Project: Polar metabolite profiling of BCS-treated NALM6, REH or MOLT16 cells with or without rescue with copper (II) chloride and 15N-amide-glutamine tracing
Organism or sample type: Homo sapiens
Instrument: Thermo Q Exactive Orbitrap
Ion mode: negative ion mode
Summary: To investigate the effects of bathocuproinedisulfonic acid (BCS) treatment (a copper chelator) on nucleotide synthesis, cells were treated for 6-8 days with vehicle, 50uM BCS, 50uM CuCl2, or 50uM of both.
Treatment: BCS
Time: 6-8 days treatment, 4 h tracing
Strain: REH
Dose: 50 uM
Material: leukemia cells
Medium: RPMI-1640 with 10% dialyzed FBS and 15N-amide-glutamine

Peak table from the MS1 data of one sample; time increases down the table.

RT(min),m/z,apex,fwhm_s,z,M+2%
0.11,166.056,3.6e5,5,-,-
0.34,166.056,3.7e5,9,-,-
0.55,166.056,3.7e5,8,-,-
0.81,166.056,3.8e5,14,-,-
1.01,166.056,3.7e5,8,-,-
1.14,132.058,3.1e5,6,-,-
1.14,148.053,1.7e5,6,-,-
1.14,121.054,1.5e5,6,-,-
1.14,171.069,1.5e5,8,-,-
1.14,130.043,1.4e5,12,-,-
1.35,166.056,3.9e5,6,-,-
1.63,811.534,2.4e5,12,-,-
1.66,836.546,9.8e5,13,1,-
1.66,747.520,9.2e5,15,-,-
1.66,834.531,8.5e5,13,1,-
1.66,838.562,7.6e5,13,1,-
1.66,812.547,6.2e5,18,1,-
1.66,534.304,2.5e5,12,1,-
1.66,98.398,2.3e5,12,-,-
1.66,913.581,2.2e5,13,1,-
1.66,393.769,1.7e5,13,1,-
1.68,484.307,7.1e5,14,1,5
1.68,788.548,1.4e6,15,1,28
1.68,883.536,1.4e6,15,1,-
1.68,786.531,6.5e5,16,1,-
1.68,760.515,5.7e5,15,1,-
1.68,857.520,5.5e5,15,1,-
1.68,861.552,5.0e5,13,1,-
1.68,810.531,4.2e5,13,-,-
1.68,312.292,4.0e5,14,-,-
1.68,911.567,2.6e5,13,-,-
1.68,776.561,2.5e5,42,-,-
1.68,626.273,2.4e5,13,-,-
1.68,434.310,2.4e5,13,-,-
1.68,775.550,2.1e5,13,-,-
1.68,833.520,1.6e5,12,-,-
1.70,654.304,1.5e6,13,1,-
1.71,766.542,1.3e6,38,1,25
1.71,748.529,1.1e6,23,1,-
1.71,746.514,6.0e5,25,-,-
1.71,723.519,4.2e5,23,1,-
1.71,284.260,3.5e5,12,1,-
1.71,751.549,3.1e5,45,-,-
1.71,863.565,2.8e5,15,-,-
1.71,772.530,2.6e5,25,-,-
1.71,339.200,2.6e5,17,-,-
1.71,773.535,2.2e5,12,-,-
1.71,739.513,1.4e5,13,1,-
1.73,328.287,1.5e5,13,-,-
1.73,764.525,5.1e5,32,1,-
1.73,282.281,2.3e5,12,1,-
1.76,868.573,9.8e5,39,-,-
1.76,722.515,8.6e5,39,-,-
1.76,281.249,8.5e5,16,1,-
1.76,828.578,4.0e5,36,-,-
1.76,774.545,3.2e5,23,-,-
1.76,852.578,1.8e5,23,1,-
1.76,834.589,1.6e5,6,-,-
1.76,279.234,1.6e5,13,-,-
1.76,830.592,1.4e5,10,-,-
1.78,698.559,2.5e5,22,1,-
1.78,846.588,1.6e6,42,1,-
1.78,325.185,1.0e6,17,1,7
1.78,870.588,9.5e5,44,1,-
1.78,311.169,7.1e5,20,-,-
1.78,265.149,5.5e5,15,-,-
1.78,742.541,5.2e5,44,1,-
1.78,822.580,4.5e5,39,-,-
1.78,854.593,4.1e5,41,-,-
1.78,896.604,3.8e5,33,-,-
1.78,738.510,3.1e5,13,-,-
1.78,894.588,3.0e5,19,-,-
1.78,92.026,1.8e5,96,-,-
1.78,873.606,1.7e5,36,-,-
1.78,856.607,1.6e5,31,-,-
1.78,230.995,1.6e5,13,-,-
1.78,154.986,1.5e5,19,-,-
1.80,297.154,2.9e5,30,-,-
1.80,383.009,2.1e5,21,-,-
1.80,257.240,1.5e5,9,-,-
1.80,106.042,1.8e6,6,-,-
1.80,818.557,9.7e5,41,-,-
1.80,842.557,9.3e5,32,1,-
1.80,447.136,8.0e5,16,1,-
1.80,109.042,6.9e5,30,-,-
1.80,132.058,6.1e5,6,-,-
1.80,844.572,6.1e5,32,1,-
1.80,750.546,6.0e5,53,-,-
1.80,83.025,5.1e5,19,-,-
1.80,91.030,4.3e5,15,-,-
1.80,148.053,3.5e5,4,-,-
1.80,298.943,3.1e5,10,-,-
1.80,241.218,2.4e5,18,-,-
1.80,849.605,2.2e5,48,-,-
1.80,829.581,2.1e5,17,-,-
1.80,269.249,1.7e5,23,-,-
1.80,227.018,1.7e5,3,-,-
1.80,752.553,1.7e5,12,-,-
1.80,807.562,1.4e5,7,-,-
1.82,268.984,1.6e5,13,-,-
